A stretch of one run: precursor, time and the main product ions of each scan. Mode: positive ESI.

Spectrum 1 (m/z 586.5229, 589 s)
vs [70-100%]: 226.9503
s [30-70%]: 464.9803 498.0512 583.1291 115.9712 209.1984 296.3000 449.2444 219.0787 520.2593 352.8925 384.8420 583.3779 583.9109 362.9355 422.2455 584.5511 173.0915

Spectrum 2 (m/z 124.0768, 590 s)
vs [70-100%]: 122.1002

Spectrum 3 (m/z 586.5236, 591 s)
vs [70-100%]: 586.5201
m [10-30%]: 226.9497 584.5568 254.2605 352.8952 340.2209 501.0022 301.2083 338.1738
w [0-10%]: 451.0590 86.0644 278.2368 542.2259 544.3060 264.2560 543.3703 420.9009 81.0706

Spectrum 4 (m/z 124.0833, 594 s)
vs [70-100%]: 124.0872
w [0-10%]: 83.0632 82.0678 107.0577 121.0753

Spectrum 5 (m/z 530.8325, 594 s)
vs [70-100%]: 226.9513
s [30-70%]: 158.9628
m [10-30%]: 90.9793
w [0-10%]: 507.3333 255.2335 226.8693 90.9560 324.9147 465.0422 444.8171 360.2083 133.0821 227.9402 123.0405 301.0597 440.3631 500.5146 529.2299

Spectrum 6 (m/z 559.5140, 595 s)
vs [70-100%]: 559.5164
s [30-70%]: 226.9547
m [10-30%]: 216.9153 557.5139 256.0600 141.0654 328.2241 536.5315 496.2458
w [0-10%]: 345.1383 158.9621 191.0114 80.9513 211.0325 324.9793 354.9996 356.9662 254.8487

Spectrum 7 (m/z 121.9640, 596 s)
vs [70-100%]: 121.9667
m [10-30%]: 107.0639
w [0-10%]: 80.9416

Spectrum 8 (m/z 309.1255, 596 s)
vs [70-100%]: 309.1283
m [10-30%]: 307.1837
w [0-10%]: 307.1594 240.9543 175.0293 243.0137 172.9812 195.9716 200.1147 250.2409 220.1400 91.9805 173.0973 210.0671 213.9732 240.0995 107.9687 255.1413

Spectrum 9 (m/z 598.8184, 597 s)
vs [70-100%]: 226.9502
s [30-70%]: 430.9162 158.9641 362.9275
m [10-30%]: 90.9765 294.9390 313.2811 596.6232 596.5909 462.8725
w [0-10%]: 363.0009 595.4902 521.2872 118.0551 596.4053 282.2354 362.8748 253.8549

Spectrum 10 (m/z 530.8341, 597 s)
vs [70-100%]: 226.9507
s [30-70%]: 158.9636
m [10-30%]: 90.9794
w [0-10%]: 228.9532 362.9344 155.1258 325.9963 133.0285 237.9791 226.8614 216.9245 494.9550 249.8858 362.8782 328.8770 396.0757 417.9628 295.1443

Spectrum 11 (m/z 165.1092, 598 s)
vs [70-100%]: 124.0889
s [30-70%]: 165.1098
m [10-30%]: 125.0869
w [0-10%]: 126.0755 80.9478 122.0736 148.0895 119.9745 83.0660

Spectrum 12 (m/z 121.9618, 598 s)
vs [70-100%]: 83.0615 81.0490

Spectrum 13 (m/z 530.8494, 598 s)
vs [70-100%]: 226.9493
m [10-30%]: 158.9643 90.9783
w [0-10%]: 328.8926 347.9273 226.9061 513.4678 530.8498 445.0177 302.9560 160.0316 226.8590 362.9245 80.9501 298.2724 389.7401 486.9133 259.2303

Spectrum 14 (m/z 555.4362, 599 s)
vs [70-100%]: 555.4335
s [30-70%]: 327.2260 273.1804 553.3394
m [10-30%]: 552.6394 216.9148 299.3551 420.7822 352.8891 552.5482 553.4258 553.8699 551.6273 226.9584 242.2789
w [0-10%]: 553.5383 229.0876 421.0861

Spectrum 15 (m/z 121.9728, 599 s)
vs [70-100%]: 81.0776 95.0664

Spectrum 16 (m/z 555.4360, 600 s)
vs [70-100%]: 555.4352
s [30-70%]: 327.2246
m [10-30%]: 552.6483 273.1789 274.1841 553.8565 553.3591
w [0-10%]: 553.3187 553.3929 264.2801 200.9573 255.0306 284.8247 309.1329 552.5491 305.9435 328.2015 343.0255

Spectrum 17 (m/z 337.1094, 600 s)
vs [70-100%]: 226.9574
s [30-70%]: 319.2745 291.1484 115.0703 254.1404

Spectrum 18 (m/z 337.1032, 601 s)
vs [70-100%]: 337.1015
m [10-30%]: 335.2097
w [0-10%]: 174.9938 269.0775 90.9795 231.1288 203.0666 144.9775 174.0690 193.1178 228.0094 335.1125

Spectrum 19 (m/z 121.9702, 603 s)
vs [70-100%]: 106.0656
s [30-70%]: 100.9496 82.9413

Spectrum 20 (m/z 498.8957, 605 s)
vs [70-100%]: 226.9501
s [30-70%]: 90.9778 158.9648
m [10-30%]: 283.1597
w [0-10%]: 184.8845 496.4863 193.0421 465.5019 456.9465 497.2361 227.9507 452.1957 361.2014 495.5777 230.9596 101.0720 227.0875 385.1826

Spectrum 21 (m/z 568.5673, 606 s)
vs [70-100%]: 226.9482
s [30-70%]: 568.5602 362.9214 300.2864
m [10-30%]: 566.5441 430.9071 158.9608 282.2764 294.9305 301.2856 90.9798 95.0870 91.0501 159.1128 283.3178 104.9716 232.0912
w [0-10%]: 270.2716

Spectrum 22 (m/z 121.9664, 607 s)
vs [70-100%]: 121.9660
m [10-30%]: 122.0871
w [0-10%]: 120.9662 121.0895

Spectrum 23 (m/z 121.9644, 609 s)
vs [70-100%]: 121.9670
m [10-30%]: 122.0971
w [0-10%]: 122.0752 120.9403

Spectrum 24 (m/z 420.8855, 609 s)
vs [70-100%]: 226.9465
s [30-70%]: 321.1646 321.1403 158.9602 90.9786 419.2386 418.2386
m [10-30%]: 212.9729 352.8988 375.1155 203.0396 216.9007 204.0437 419.3156 419.1517 218.9155 253.0675 302.2558

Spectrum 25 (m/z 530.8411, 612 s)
vs [70-100%]: 226.9503
s [30-70%]: 158.9658
m [10-30%]: 90.9793 226.9210 362.9254
w [0-10%]: 104.9934 83.0881 158.8692 460.9413 106.0687 336.9802 328.9233 333.0804 514.4692 228.9524 335.1736 397.1290 259.0016

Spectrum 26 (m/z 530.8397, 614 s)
vs [70-100%]: 226.9514
s [30-70%]: 158.9635
m [10-30%]: 90.9783
w [0-10%]: 322.0349 227.9541 283.2632 273.2507 272.3369 120.9885 329.0018 329.2447 101.0697 325.9423 360.1577 361.0029 160.9592 268.9320 443.2174

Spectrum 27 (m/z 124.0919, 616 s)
vs [70-100%]: 83.0615
s [30-70%]: 109.0736 84.0498

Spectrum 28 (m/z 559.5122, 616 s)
vs [70-100%]: 559.5180
m [10-30%]: 421.8110 422.9688
w [0-10%]: 420.8780 421.2316 541.5408 218.9125 226.9458 200.9464 286.8654 512.0933 557.0491 90.9794 436.0950 391.0981 449.1338 512.8383 184.8820

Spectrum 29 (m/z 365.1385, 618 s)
vs [70-100%]: 90.9777 226.9507
s [30-70%]: 158.9609
m [10-30%]: 252.8850 299.1236 227.9481
w [0-10%]: 307.1493 136.0433 321.1587 293.1297 115.0780 131.9714 182.1107 309.2020 363.1493 159.9597 363.2471 195.1037

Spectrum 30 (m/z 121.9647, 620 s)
vs [70-100%]: 121.9666
w [0-10%]: 98.9527

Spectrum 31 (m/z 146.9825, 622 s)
vs [70-100%]: 123.9645
m [10-30%]: 133.9604
w [0-10%]: 122.9721 121.9656 120.0815 105.9581 121.9339 134.0659

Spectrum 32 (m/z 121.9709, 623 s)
vs [70-100%]: 83.0622

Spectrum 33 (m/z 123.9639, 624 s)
vs [70-100%]: 123.9660
m [10-30%]: 107.0612 87.0153 83.0598

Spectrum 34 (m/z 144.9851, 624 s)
vs [70-100%]: 121.9659
s [30-70%]: 144.9814
m [10-30%]: 131.9619
w [0-10%]: 123.9645 103.9579 122.9687 121.9340 117.9792

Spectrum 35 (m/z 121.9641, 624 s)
vs [70-100%]: 121.9657
w [0-10%]: 93.0714

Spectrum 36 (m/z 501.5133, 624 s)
vs [70-100%]: 501.5151 226.9490
m [10-30%]: 362.9209
w [0-10%]: 90.9805 158.9660 294.9334 305.2903 143.0101 345.3337 184.8881 115.9636 161.0157 456.8276 221.1944 300.8081 319.3117 499.3954 247.2145

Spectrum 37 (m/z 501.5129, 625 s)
vs [70-100%]: 226.9514 501.5125
s [30-70%]: 90.9790
m [10-30%]: 158.9644 226.9257 362.9070
w [0-10%]: 319.2880 430.9389 305.2970 226.8582 252.8843 296.9999 474.4943 149.1337 290.1701 315.0008 317.2931 320.3194

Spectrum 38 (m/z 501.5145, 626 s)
vs [70-100%]: 501.5150
s [30-70%]: 226.9500
w [0-10%]: 90.9790 305.2934 319.3039 294.9338 101.0717 487.4916 158.9459 306.2917 298.9661 438.2468 318.2988 251.1114 174.1189 437.2135 430.9144 499.3528

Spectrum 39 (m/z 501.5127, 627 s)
vs [70-100%]: 501.5151
m [10-30%]: 226.9509 158.9653 305.2941 90.9799 319.3054
w [0-10%]: 299.1578 362.9211 499.2939 331.3254 293.2995 290.2917 498.5108 437.0074 374.3656 162.0078 263.2492 433.0134

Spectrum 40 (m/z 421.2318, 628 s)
vs [70-100%]: 421.2285
m [10-30%]: 419.1933 321.1530 156.0824
w [0-10%]: 419.2556 195.1244 221.0470 80.9503 419.0003 317.1810 163.1111 90.9782 146.9789 355.8243 218.9199 364.2216 216.9186

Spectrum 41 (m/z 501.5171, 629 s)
vs [70-100%]: 501.5134
m [10-30%]: 226.9500
w [0-10%]: 310.6782 305.2951 319.3082 158.9653 90.9782 362.9161 227.9665 457.2840 460.9996 149.1095 262.2383 150.1184 317.3023 466.7772 307.1587 498.4889

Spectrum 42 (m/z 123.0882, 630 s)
vs [70-100%]: 83.0614 121.1272 107.0636

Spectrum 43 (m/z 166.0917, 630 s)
vs [70-100%]: 124.0865
m [10-30%]: 125.0816 83.0614
w [0-10%]: 126.0826 149.0696 124.0286 148.0876

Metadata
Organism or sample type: Homo sapiens
MS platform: impact
Run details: method: C18 reverse phase, ESI positive, Maxis Impact HD; material: feces; clinical group: healthy; extract: ethanol-water (9:1); time: day 24
Study: Malawi Legume Study
